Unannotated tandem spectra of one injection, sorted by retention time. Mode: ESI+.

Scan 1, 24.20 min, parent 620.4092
620.4100 100
619.4926 1
619.4390 2

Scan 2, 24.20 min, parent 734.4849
734.4854 100
731.9888 2
700.4727 2
309.2780 2
307.2617 2
227.1998 2

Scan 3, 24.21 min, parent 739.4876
739.4867 100
401.9359 2
309.2780 2
265.9614 4
227.2002 3
226.9508 4
90.9766 3

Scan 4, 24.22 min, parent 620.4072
620.4086 100
166.0896 1
133.0859 1
89.0593 1

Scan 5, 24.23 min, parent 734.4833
734.4841 100
309.2782 2
307.2620 3
227.2000 2

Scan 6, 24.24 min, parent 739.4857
739.4882 100
401.9344 2
309.2787 1
265.9624 4
227.2011 3
226.9521 3
129.9873 2
90.9767 2

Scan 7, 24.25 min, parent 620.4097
620.4095 100
166.0905 1
133.0867 1
89.0594 1

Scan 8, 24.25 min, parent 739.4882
739.4875 100
401.9362 2
309.2788 2
265.9622 4
227.1996 4
226.9519 3
129.9879 2
90.9768 4

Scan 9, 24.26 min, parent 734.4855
734.4851 100
309.2804 3
307.2626 2
227.1994 4

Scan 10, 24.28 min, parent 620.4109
620.4093 100
188.1016 1
166.0900 1
89.0592 1

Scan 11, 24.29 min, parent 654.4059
621.9146 9
621.4139 27
620.9115 70
620.4095 100

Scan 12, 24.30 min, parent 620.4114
620.4097 100
188.1033 1
166.0912 1
89.0594 1

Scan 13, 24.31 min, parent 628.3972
628.3965 100

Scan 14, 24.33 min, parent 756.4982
756.4973 100

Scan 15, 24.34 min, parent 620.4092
620.4095 100
188.1030 1
133.0855 1
89.0595 1

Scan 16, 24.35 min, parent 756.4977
756.4987 100
753.9999 2
620.4109 3
307.2633 3

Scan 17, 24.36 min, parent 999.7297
999.7301 100

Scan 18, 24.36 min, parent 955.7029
955.7039 100

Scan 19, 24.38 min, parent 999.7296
999.7297 100
717.4748 1

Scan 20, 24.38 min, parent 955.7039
955.7037 100

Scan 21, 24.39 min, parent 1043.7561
1043.7557 100

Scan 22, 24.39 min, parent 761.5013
761.5014 100
227.2001 3

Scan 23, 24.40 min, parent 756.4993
756.4984 100
309.2789 4
227.1999 4

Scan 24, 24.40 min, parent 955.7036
955.7033 100
727.4926 1
673.4496 1

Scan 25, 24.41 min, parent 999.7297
999.7298 100
771.5225 1
717.4733 1

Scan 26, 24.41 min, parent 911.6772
911.6769 100

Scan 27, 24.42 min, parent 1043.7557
1043.7559 100
815.5471 1
761.5001 2

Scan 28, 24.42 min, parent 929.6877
929.6888 100
927.6519 16

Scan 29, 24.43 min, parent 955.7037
955.7041 100
745.4693 1
727.4946 1
673.4506 1

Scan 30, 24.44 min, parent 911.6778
911.6769 100

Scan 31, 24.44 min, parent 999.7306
999.7295 100
997.6961 1
717.4739 1

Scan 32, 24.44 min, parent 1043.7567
1043.7551 100
761.4985 2

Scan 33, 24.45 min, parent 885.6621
885.6612 100
883.6295 4

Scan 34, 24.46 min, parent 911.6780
911.6773 100
629.4270 1

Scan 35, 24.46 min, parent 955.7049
955.7037 100

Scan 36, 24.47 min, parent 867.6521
867.6514 100

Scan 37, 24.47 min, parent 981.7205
981.7190 100
911.6760 4

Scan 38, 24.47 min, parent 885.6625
885.6618 100
883.6275 12
265.9635 4

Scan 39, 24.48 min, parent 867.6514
867.6511 100
265.9623 1

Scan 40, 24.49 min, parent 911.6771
911.6772 100

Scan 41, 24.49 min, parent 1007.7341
1007.7344 100
727.4948 1
725.4789 1

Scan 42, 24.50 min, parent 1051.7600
1051.7595 100
841.5231 1
772.5253 1
771.5193 2
769.5039 2

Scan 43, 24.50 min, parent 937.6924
937.6927 100
868.6542 3
867.6537 5

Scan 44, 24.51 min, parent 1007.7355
1007.7347 100
727.4935 1
725.4778 1

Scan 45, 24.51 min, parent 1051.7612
1051.7606 100
843.5397 1
841.5264 1
772.5255 1
771.5187 1
770.5079 1
769.5054 1

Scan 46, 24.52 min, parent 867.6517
867.6508 100

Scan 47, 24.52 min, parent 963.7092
963.7092 100

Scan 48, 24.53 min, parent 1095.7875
1095.7864 100
815.5436 3
813.5317 3

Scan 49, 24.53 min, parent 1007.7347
1007.7339 100
799.5139 1
797.4996 1
727.4953 1
725.4758 1

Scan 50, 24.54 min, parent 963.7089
963.7084 100

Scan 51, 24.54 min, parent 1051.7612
1051.7610 100
771.5187 1
769.5073 2

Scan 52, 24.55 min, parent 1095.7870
1095.7863 100
815.5450 4
813.5322 4

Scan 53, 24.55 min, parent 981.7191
981.7180 100
979.6804 18

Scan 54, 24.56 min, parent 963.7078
963.7086 100
681.4515 1

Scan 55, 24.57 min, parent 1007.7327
1007.7351 100
799.5151 1
797.5020 1
727.4941 1

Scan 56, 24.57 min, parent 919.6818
919.6826 100
917.6596 2

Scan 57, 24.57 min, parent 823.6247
823.6257 100

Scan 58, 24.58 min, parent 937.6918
937.6938 100
935.6573 5

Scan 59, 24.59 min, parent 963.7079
963.7095 100
681.4523 1

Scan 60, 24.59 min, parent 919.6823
919.6837 100

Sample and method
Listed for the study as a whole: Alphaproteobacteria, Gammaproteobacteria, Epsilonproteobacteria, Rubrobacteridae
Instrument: maXis
Method: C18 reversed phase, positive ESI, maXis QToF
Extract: acetone extract of biomass
Material: bacterial cells
Project: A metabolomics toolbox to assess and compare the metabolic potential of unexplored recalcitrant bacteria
